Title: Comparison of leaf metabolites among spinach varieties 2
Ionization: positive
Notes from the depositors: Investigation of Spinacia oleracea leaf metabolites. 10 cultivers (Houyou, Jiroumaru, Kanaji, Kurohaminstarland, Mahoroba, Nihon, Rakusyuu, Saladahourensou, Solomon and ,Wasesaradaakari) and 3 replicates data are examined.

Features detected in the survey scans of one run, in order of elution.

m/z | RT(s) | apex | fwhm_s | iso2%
541.281 | 2897 | 4.6e4 | 23 | -
394.879 | 2897 | 1.9e4 | 10 | -
552.828 | 2899 | 3.2e4 | 7 | -
394.882 | 2899 | 2.6e4 | 8 | -
425.257 | 2899 | 2.2e4 | 14 | -
502.576 | 2899 | 2.2e4 | 12 | -
460.695 | 2899 | 2.0e4 | 10 | -
368.558 | 2899 | 1.7e4 | 19 | -
381.036 | 2900 | 1.6e4 | 63 | -
1105.593 | 2905 | 1.9e4 | 12 | -
469.354 | 2905 | 1.5e4 | 56 | -
812.414 | 2905 | 1.3e4 | 31 | -
497.344 | 2908 | 3.0e4 | 56 | -
691.023 | 2910 | 3.5e4 | 7 | -
614.245 | 2910 | 3.3e4 | 10 | -
552.822 | 2910 | 2.7e4 | 10 | -
789.738 | 2910 | 2.6e4 | 7 | -
502.567 | 2910 | 2.2e4 | 13 | -
394.877 | 2910 | 2.2e4 | 7 | -
921.353 | 2910 | 2.1e4 | 10 | -
425.250 | 2910 | 1.9e4 | 32 | -
359.733 | 2913 | 1.8e4 | 96 | -
215.841 | 2913 | 1.5e4 | 139 | -
614.236 | 2915 | 3.7e4 | 7 | -
394.872 | 2915 | 3.0e4 | 18 | -
368.546 | 2915 | 2.0e4 | 12 | -
345.511 | 2915 | 1.5e4 | 18 | -
359.729 | 2915 | 1.4e4 | 89 | -
269.802 | 2915 | 1.4e4 | 136 | -
691.002 | 2917 | 4.1e4 | 30 | -
614.227 | 2917 | 3.9e4 | 30 | -
789.712 | 2917 | 3.0e4 | 30 | -
394.861 | 2917 | 2.8e4 | 7 | -
502.548 | 2917 | 2.3e4 | 25 | -
378.031 | 2917 | 1.3e4 | 33 | -
541.616 | 2918 | 1.5e4 | 28 | -
460.672 | 2920 | 1.7e4 | 11 | -
502.555 | 2922 | 2.5e4 | 31 | -
394.863 | 2923 | 2.1e4 | 13 | -
614.236 | 2925 | 3.5e4 | 10 | -
552.807 | 2925 | 3.1e4 | 21 | -
394.867 | 2925 | 3.0e4 | 18 | -
368.543 | 2925 | 2.0e4 | 18 | -
539.600 | 2927 | 1.7e4 | 96 | -
690.979 | 2928 | 3.6e4 | 13 | -
614.204 | 2928 | 3.3e4 | 10 | -
552.784 | 2928 | 2.8e4 | 7 | -
789.680 | 2928 | 2.6e4 | 10 | -
394.851 | 2928 | 2.5e4 | 10 | -
921.293 | 2928 | 2.2e4 | 13 | -
1105.541 | 2928 | 2.1e4 | 5 | -
368.525 | 2928 | 1.7e4 | 11 | -
1104.611 | 2928 | 1.7e4 | 35 | -
614.198 | 2930 | 2.0e4 | 11 | -
502.542 | 2931 | 1.9e4 | 31 | -
425.232 | 2931 | 1.9e4 | 13 | -
368.535 | 2931 | 1.3e4 | 8 | -
690.991 | 2933 | 3.3e4 | 10 | -
539.586 | 2933 | 1.5e4 | 26 | -
921.331 | 2936 | 2.1e4 | 8 | -
368.538 | 2936 | 1.8e4 | 44 | -
236.185 | 2938 | 3.1e4 | 56 | -
409.274 | 2938 | 1.5e4 | 13 | -
691.013 | 2940 | 3.5e4 | 12 | -
614.238 | 2940 | 3.4e4 | 10 | -
1105.591 | 2940 | 2.5e4 | 8 | -
789.730 | 2940 | 2.5e4 | 12 | -
391.285 | 2940 | 2.5e4 | 31 | -
394.871 | 2940 | 1.6e4 | 12 | -
552.792 | 2945 | 2.9e4 | 15 | -
789.696 | 2945 | 2.7e4 | 25 | -
394.854 | 2945 | 2.1e4 | 13 | -
502.537 | 2945 | 1.9e4 | 12 | -
614.218 | 2948 | 3.9e4 | 18 | -
552.798 | 2948 | 3.7e4 | 13 | -
394.858 | 2948 | 3.2e4 | 10 | -
425.233 | 2948 | 2.7e4 | 27 | -
368.535 | 2948 | 2.4e4 | 10 | -
460.669 | 2948 | 2.3e4 | 20 | -
921.312 | 2948 | 2.1e4 | 10 | -
1105.564 | 2948 | 2.0e4 | 10 | -
897.626 | 2948 | 1.6e4 | 27 | -
345.503 | 2948 | 1.5e4 | 17 | -
690.990 | 2950 | 4.2e4 | 13 | -
810.386 | 2950 | 2.4e4 | 352 | -
460.665 | 2950 | 1.8e4 | 33 | -
541.616 | 2951 | 1.8e4 | 51 | -
614.229 | 2953 | 3.8e4 | 31 | -
425.245 | 2955 | 1.6e4 | 10 | -
502.570 | 2958 | 1.9e4 | 28 | -
502.546 | 2960 | 2.4e4 | 16 | -
394.860 | 2961 | 2.5e4 | 14 | -
921.326 | 2961 | 2.4e4 | 14 | -
611.288 | 2965 | 1.7e4 | 66 | -
897.626 | 2967 | 1.5e4 | 12 | -
382.030 | 2967 | 1.4e4 | 30 | -
599.410 | 2968 | 2.0e4 | 23 | -
609.266 | 2968 | 1.6e4 | 76 | -
615.405 | 2972 | 2.3e4 | 17 | -
617.421 | 2972 | 2.0e4 | 26 | -
469.354 | 2972 | 1.4e4 | 19 | -
633.415 | 2974 | 1.5e4 | 18 | -
425.239 | 2977 | 2.3e4 | 24 | -
460.675 | 2977 | 2.0e4 | 46 | -
502.561 | 2982 | 2.0e4 | 41 | -
425.243 | 2982 | 1.9e4 | 26 | -
236.185 | 2984 | 3.1e4 | 43 | -
1250.687 | 2984 | 3.1e4 | 17 | -
812.416 | 2984 | 2.2e4 | 16 | -
1233.659 | 2984 | 1.4e4 | 19 | -
394.861 | 2986 | 2.3e4 | 21 | -
921.314 | 2986 | 2.0e4 | 10 | -
425.234 | 2986 | 2.0e4 | 16 | -
539.602 | 2988 | 1.6e4 | 57 | -
215.842 | 2988 | 1.4e4 | 147 | -
1382.003 | 2993 | 2.6e4 | 16 | -
552.832 | 2993 | 2.0e4 | 16 | -
502.562 | 2993 | 1.8e4 | 16 | -
541.615 | 2993 | 1.4e4 | 17 | -
789.757 | 2993 | 1.3e4 | 10 | -
460.687 | 2993 | 1.3e4 | 16 | -
614.244 | 2995 | 2.9e4 | 17 | -
552.826 | 2995 | 2.9e4 | 24 | -
789.741 | 2995 | 2.6e4 | 31 | -
381.036 | 2995 | 1.8e4 | 43 | -
921.359 | 2996 | 2.1e4 | 14 | -
502.575 | 2996 | 2.0e4 | 19 | -
614.264 | 2996 | 1.6e4 | 12 | -
614.252 | 3000 | 3.1e4 | 19 | -
460.692 | 3000 | 1.8e4 | 21 | -
368.557 | 3000 | 1.7e4 | 5 | -
583.415 | 3000 | 1.5e4 | 12 | -
614.217 | 3003 | 2.9e4 | 10 | -
394.859 | 3003 | 2.2e4 | 12 | -
502.546 | 3003 | 1.8e4 | 17 | -
460.669 | 3003 | 1.5e4 | 12 | -
368.538 | 3005 | 1.5e4 | 29 | -
1381.944 | 3007 | 2.4e4 | 10 | -
460.674 | 3007 | 2.2e4 | 17 | -
539.590 | 3007 | 1.5e4 | 100 | -
345.509 | 3007 | 1.4e4 | 34 | -
269.805 | 3008 | 1.4e4 | 28 | -
614.236 | 3010 | 4.5e4 | 17 | -
394.868 | 3010 | 3.5e4 | 17 | -
425.242 | 3010 | 2.7e4 | 17 | -
921.339 | 3010 | 2.6e4 | 20 | -
502.559 | 3010 | 2.6e4 | 17 | -
368.545 | 3010 | 2.1e4 | 7 | -
691.028 | 3012 | 1.6e4 | 7 | -
381.036 | 3013 | 1.9e4 | 19 | -
691.010 | 3015 | 4.3e4 | 24 | -
378.031 | 3015 | 2.0e4 | 81 | -
359.735 | 3015 | 1.9e4 | 160 | -
539.600 | 3015 | 1.9e4 | 22 | -
269.804 | 3015 | 1.7e4 | 61 | -
702.214 | 3015 | 1.5e4 | 27 | -
179.868 | 3015 | 1.5e4 | 73 | -
382.030 | 3015 | 1.4e4 | 41 | -
789.724 | 3017 | 3.4e4 | 20 | -
394.872 | 3017 | 2.9e4 | 13 | -
1381.974 | 3017 | 2.8e4 | 24 | -
1105.594 | 3017 | 2.6e4 | 29 | -
460.681 | 3017 | 2.3e4 | 17 | -
691.039 | 3018 | 4.1e4 | 5 | -
614.259 | 3018 | 3.7e4 | 8 | -
236.185 | 3018 | 3.6e4 | 16 | -
552.838 | 3018 | 3.3e4 | 13 | -
394.885 | 3018 | 2.7e4 | 7 | -
502.578 | 3018 | 2.3e4 | 10 | -
425.261 | 3018 | 2.2e4 | 7 | -
611.288 | 3018 | 2.1e4 | 65 | -
460.698 | 3018 | 1.9e4 | 18 | -
609.266 | 3018 | 1.6e4 | 234 | -
269.803 | 3018 | 1.5e4 | 127 | -
368.561 | 3018 | 1.5e4 | 15 | -
189.018 | 3018 | 1.3e4 | 63 | -
691.048 | 3020 | 4.0e4 | 12 | -
614.266 | 3020 | 3.8e4 | 8 | -
618.429 | 3020 | 3.2e4 | 12 | -
425.265 | 3020 | 2.3e4 | 8 | -
1126.685 | 3020 | 1.8e4 | 54 | -
469.354 | 3020 | 1.8e4 | 26 | -
368.564 | 3020 | 1.5e4 | 8 | -
617.421 | 3020 | 1.4e4 | 12 | -
615.405 | 3020 | 1.4e4 | 15 | -
1253.529 | 3020 | 1.3e4 | 53 | -
502.565 | 3022 | 2.2e4 | 13 | -
269.806 | 3022 | 1.5e4 | 29 | -
789.710 | 3023 | 3.8e4 | 10 | -
921.319 | 3023 | 2.9e4 | 8 | -
1065.634 | 3023 | 1.9e4 | 69 | -
541.616 | 3023 | 1.7e4 | 12 | -
359.736 | 3023 | 1.7e4 | 87 | -
215.843 | 3023 | 1.4e4 | 153 | -
691.021 | 3026 | 3.8e4 | 25 | -
614.248 | 3026 | 3.5e4 | 8 | -
789.742 | 3026 | 2.9e4 | 8 | -
552.822 | 3026 | 2.8e4 | 13 | -
394.876 | 3026 | 2.5e4 | 14 | -
502.569 | 3026 | 2.4e4 | 8 | -
